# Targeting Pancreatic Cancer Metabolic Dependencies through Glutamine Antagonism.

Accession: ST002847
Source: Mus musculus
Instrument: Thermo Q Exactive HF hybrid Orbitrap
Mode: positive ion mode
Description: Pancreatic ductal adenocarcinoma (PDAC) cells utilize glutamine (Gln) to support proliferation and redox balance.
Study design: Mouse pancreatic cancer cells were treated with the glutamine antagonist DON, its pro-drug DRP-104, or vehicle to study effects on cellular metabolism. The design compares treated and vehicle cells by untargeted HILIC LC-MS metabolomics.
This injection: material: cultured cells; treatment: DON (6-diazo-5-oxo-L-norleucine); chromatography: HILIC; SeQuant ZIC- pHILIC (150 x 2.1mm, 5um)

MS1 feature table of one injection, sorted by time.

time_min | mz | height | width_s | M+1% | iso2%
11.55 | 291.0635 | 5.7e4 | 15 | - | -
11.55 | 361.1817 | 5.1e4 | 13 | - | -
11.55 | 130.1036 | 4.8e4 | 12 | - | -
11.55 | 124.0872 | 4.3e4 | 19 | - | -
11.55 | 147.1409 | 4.3e4 | 14 | - | -
11.55 | 245.0585 | 4.3e4 | 17 | - | -
11.55 | 290.0799 | 3.4e4 | 15 | - | -
11.55 | 193.1335 | 3.2e4 | 24 | - | -
11.57 | 122.0142 | 1.3e5 | 7 | - | -
11.57 | 122.0363 | 1.0e5 | 7 | - | -
11.57 | 78.1011 | 9.4e4 | 14 | - | -
11.57 | 147.0448 | 7.2e4 | 15 | - | -
11.57 | 488.0632 | 6.8e4 | 18 | - | -
11.57 | 770.6034 | 5.1e4 | 33 | - | -
11.57 | 244.1649 | 4.7e4 | 22 | - | -
11.57 | 130.9665 | 3.8e4 | 29 | - | -
11.57 | 580.1007 | 3.1e4 | 12 | - | -
11.59 | 137.0459 | 1.8e5 | 9 | - | -
11.59 | 280.0912 | 1.1e5 | 7 | - | -
11.59 | 117.0661 | 9.4e4 | 12 | - | -
11.59 | 121.9925 | 9.2e4 | 7 | - | -
11.59 | 78.0778 | 8.9e4 | 7 | - | -
11.59 | 147.1093 | 8.0e4 | 15 | - | -
11.59 | 134.0447 | 5.5e4 | 16 | - | -
11.59 | 112.0395 | 3.9e4 | 23 | - | -
11.59 | 131.1623 | 3.9e4 | 38 | - | -
11.59 | 113.0711 | 3.6e4 | 40 | - | -
11.59 | 152.0566 | 3.3e4 | 15 | - | -
11.61 | 78.0897 | 7.8e4 | 13 | - | -
11.61 | 391.1808 | 5.6e4 | 12 | - | -
11.61 | 776.6417 | 3.2e4 | 10 | - | -
11.64 | 121.9916 | 8.4e4 | 10 | - | -
11.64 | 251.0358 | 5.3e4 | 9 | - | -
11.64 | 233.0761 | 5.0e4 | 12 | - | -
11.64 | 99.0557 | 4.7e4 | 40 | - | -
11.64 | 484.1045 | 4.4e4 | 13 | - | -
11.64 | 190.0711 | 4.2e4 | 8 | - | -
11.64 | 167.0484 | 3.7e4 | 13 | - | -
11.66 | 108.0116 | 4.4e4 | 10 | - | -
11.66 | 301.1420 | 4.4e4 | 11 | - | -
